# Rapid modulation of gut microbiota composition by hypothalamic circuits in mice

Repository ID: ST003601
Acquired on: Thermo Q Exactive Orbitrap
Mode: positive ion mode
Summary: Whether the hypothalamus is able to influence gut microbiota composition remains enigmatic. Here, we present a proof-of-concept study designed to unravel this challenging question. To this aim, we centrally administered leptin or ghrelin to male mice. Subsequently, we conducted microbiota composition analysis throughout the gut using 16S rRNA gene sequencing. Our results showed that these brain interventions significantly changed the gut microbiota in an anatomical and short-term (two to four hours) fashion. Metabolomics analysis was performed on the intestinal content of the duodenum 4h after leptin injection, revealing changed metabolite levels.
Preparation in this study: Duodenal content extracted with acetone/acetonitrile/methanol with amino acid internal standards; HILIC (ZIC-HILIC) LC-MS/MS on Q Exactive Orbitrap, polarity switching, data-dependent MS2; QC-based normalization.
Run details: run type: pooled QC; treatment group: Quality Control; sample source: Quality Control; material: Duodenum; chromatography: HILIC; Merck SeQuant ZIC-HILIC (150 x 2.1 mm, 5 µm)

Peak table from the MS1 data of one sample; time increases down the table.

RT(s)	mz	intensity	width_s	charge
637	94.0526	6.1e5	224	-
637	152.0541	5.1e5	54	-
637	276.1550	4.7e5	16	-
637	60.0810	4.3e5	22	-
637	310.1759	3.4e5	13	-
637	117.1022	2.2e5	16	-
637	81.0422	1.6e5	80	-
637	114.0550	1.6e5	42	-
637	155.1180	1.2e5	41	-
637	444.2447	1.1e5	41	-
637	81.0642	7.9e4	176	-
640	162.1663	1.3e6	35	-
640	79.0291	8.4e5	63	-
640	133.0317	6.5e5	73	-
640	110.0600	2.3e5	29	-
640	176.1281	2.1e5	28	-
640	117.0677	1.1e5	22	-
640	96.0444	1.1e5	35	-
640	97.0760	8.0e4	51	-
640	80.0368	7.5e4	29	-
643	126.0550	1.3e6	16	1
643	111.0440	1.0e6	19	-
643	205.1183	4.5e5	10	-
643	129.1046	3.2e5	32	-
643	121.0162	2.5e5	19	-
643	112.0757	1.7e5	58	-
643	144.0809	1.3e5	58	-
643	155.0687	1.2e5	58	-
643	104.0528	1.0e5	35	-
643	102.0662	7.0e4	26	-
646	63.0636	1.3e6	13	-
646	187.1076	1.2e6	13	-
646	117.0658	6.3e5	13	-
646	132.1073	5.6e5	16	-
646	80.0088	4.7e5	19	-
646	79.9711	4.3e5	13	-
646	79.9864	3.7e5	16	-
646	112.8957	2.3e5	13	-
646	233.0784	1.8e5	13	-
646	79.9829	1.2e5	13	-
649	292.8449	1.3e6	16	-
649	374.8083	1.3e6	10	-
649	80.9867	7.1e5	19	-
649	190.9118	1.9e5	16	-
649	106.9506	1.6e5	13	-
649	126.9207	1.5e5	13	-
649	189.0172	1.3e5	13	-
649	170.0812	6.2e4	19	-
653	79.9922	1.3e6	16	-
653	164.0917	8.7e5	26	-
653	180.0866	6.1e5	23	-
653	79.9703	4.9e5	10	-
653	121.0647	4.5e5	29	-
653	150.0761	2.8e5	26	-
653	147.0785	2.7e5	16	-
653	139.0947	9.1e4	23	-
653	153.1021	6.5e4	16	-
653	160.1332	6.2e4	19	-
656	72.0809	1.3e6	51	-
656	103.0866	2.7e5	16	-
656	185.9598	2.7e5	10	-
656	130.1226	1.3e5	54	-
656	189.0523	1.2e5	19	-
656	206.1174	9.8e4	23	-
656	156.1018	9.1e4	26	-
656	83.0492	8.9e4	48	-
656	135.0916	6.8e4	16	-
656	195.0878	6.7e4	16	-
656	425.3374	6.5e4	16	-
656	124.0757	6.1e4	32	-
656	129.0741	5.8e4	19	-
659	310.1757	1.4e6	16	1
659	141.0658	1.2e6	13	-
659	148.0038	1.0e6	16	-
659	157.0972	6.0e5	13	-
659	275.1598	2.2e5	10	-
659	284.1603	1.6e5	38	-
659	413.2024	1.5e5	10	-
659	81.0472	1.2e5	16	-
659	152.0817	6.5e4	19	-
662	189.1233	5.9e5	42	-
662	198.0873	5.6e5	13	-
662	188.1029	2.7e5	16	-
662	75.0998	7.8e4	58	-
662	172.0967	5.9e4	16	-
662	131.1203	4.5e4	19	-
666	162.0762	1.3e6	32	-
666	215.1389	8.9e5	13	-
666	215.0694	4.7e5	13	-
666	203.1389	3.9e5	77	-
666	347.1921	2.9e5	13	-
666	147.0762	2.8e5	13	-
666	432.2448	2.8e5	16	-
666	157.1084	2.0e5	13	-
666	201.1233	1.6e5	35	-
669	213.1232	1.4e6	13	-
669	90.0316	9.0e5	10	-
669	117.0658	5.0e5	16	-
669	333.1765	4.4e5	13	-
669	219.1338	3.4e5	22	-
669	322.1061	3.2e5	16	-
669	388.2186	2.4e5	13	-
669	758.5687	2.3e5	32	1
669	258.1445	2.3e5	10	-
669	502.2618	2.2e5	19	-
669	139.0866	1.8e5	45	-
669	306.1657	1.8e5	23	-
669	342.1656	1.1e5	10	-
669	227.1388	6.7e4	32	-
672	111.0917	9.7e5	29	-
672	93.0587	3.8e5	13	-
672	107.0655	3.2e5	19	-
672	124.0726	2.7e5	16	-
672	127.0866	2.6e5	80	-
672	141.1022	2.1e5	38	-
672	78.0672	1.3e5	19	-
672	243.1699	1.3e5	19	-
672	103.0542	1.1e5	42	-
675	132.0865	1.4e6	9	-
675	125.0711	2.5e5	38	-
675	120.0697	2.1e5	25	-
675	83.0523	7.8e4	86	-
678	285.1279	8.7e5	13	-
678	115.0502	3.7e5	13	-
678	160.0968	2.8e5	19	-
678	249.1554	2.3e5	13	-
678	75.0568	1.5e5	26	-
678	122.0269	1.4e5	32	-
678	125.0740	1.3e5	19	-
678	87.0553	1.1e5	29	-
681	83.0580	4.6e5	19	-
681	175.1072	4.0e5	19	-
681	245.1355	2.5e5	16	-
685	407.2283	2.4e5	25	-
685	190.1073	1.7e5	10	-
685	141.0657	1.1e5	16	-
685	106.0524	9.7e4	32	-
685	502.4976	7.7e4	38	-
685	80.0369	6.8e4	125	-
688	100.0756	1.1e6	38	-
688	79.0291	6.6e5	189	-
688	182.9851	4.4e5	38	-
688	204.1342	1.9e5	48	-
688	130.1087	1.1e5	109	-
688	182.0302	8.5e4	16	-
688	109.0761	7.1e4	87	-
688	150.0768	6.7e4	42	-
691	243.1827	1.0e6	13	2
691	67.0418	5.6e5	218	-
691	485.3580	3.9e5	13	-
691	188.1280	3.1e5	19	-
691	129.1046	1.9e5	16	-
691	132.0966	1.6e5	19	-
691	128.1070	1.2e5	16	-
691	114.0551	1.1e5	26	-
691	184.0733	1.0e5	13	-
691	133.0988	7.8e4	32	-
691	107.0604	6.9e4	42	-
691	92.0369	6.6e4	116	-
691	73.0841	5.6e4	16	-
691	102.1278	5.3e4	116	-
691	175.1106	5.2e4	13	-
694	214.0060	9.2e5	10	-
694	122.0713	7.9e5	19	-
694	348.0700	6.7e5	58	-
694	144.0477	2.7e5	19	-
694	140.0683	1.0e5	51	-
694	306.2788	8.6e4	119	-
694	160.1330	7.4e4	16	-
694	136.0427	4.2e4	26	-
697	442.0241	1.2e6	10	-
697	510.0118	8.0e5	10	-
697	577.9990	5.8e5	10	-
697	129.0658	3.7e5	16	-
697	105.0356	1.1e5	22	-
701	240.9669	1.4e6	13	-
701	308.9542	1.2e6	13	-
701	64.0177	1.0e6	13	-
701	376.9416	9.3e5	13	-
701	104.9924	8.2e5	16	-
701	106.0394	7.1e5	19	-
701	65.0130	6.7e5	19	-
701	105.0461	6.6e5	16	-
701	105.0454	4.6e5	23	-
701	134.0188	4.1e5	16	-
701	64.0020	3.1e5	19	-
701	392.0340	2.7e5	13	-
701	105.0372	2.6e5	13	-
701	370.0520	2.1e5	19	-
701	82.0264	2.0e5	19	-
701	64.0028	1.9e5	23	-
701	105.0130	1.8e5	23	-
701	135.0028	1.4e5	19	-
701	114.0609	1.2e5	35	-
701	105.0146	1.1e5	23	-
701	187.0590	8.7e4	16	-
701	80.9479	8.3e4	26	-
701	83.0216	7.9e4	13	-
701	122.0576	7.3e4	16	-
704	64.0146	5.6e5	19	-
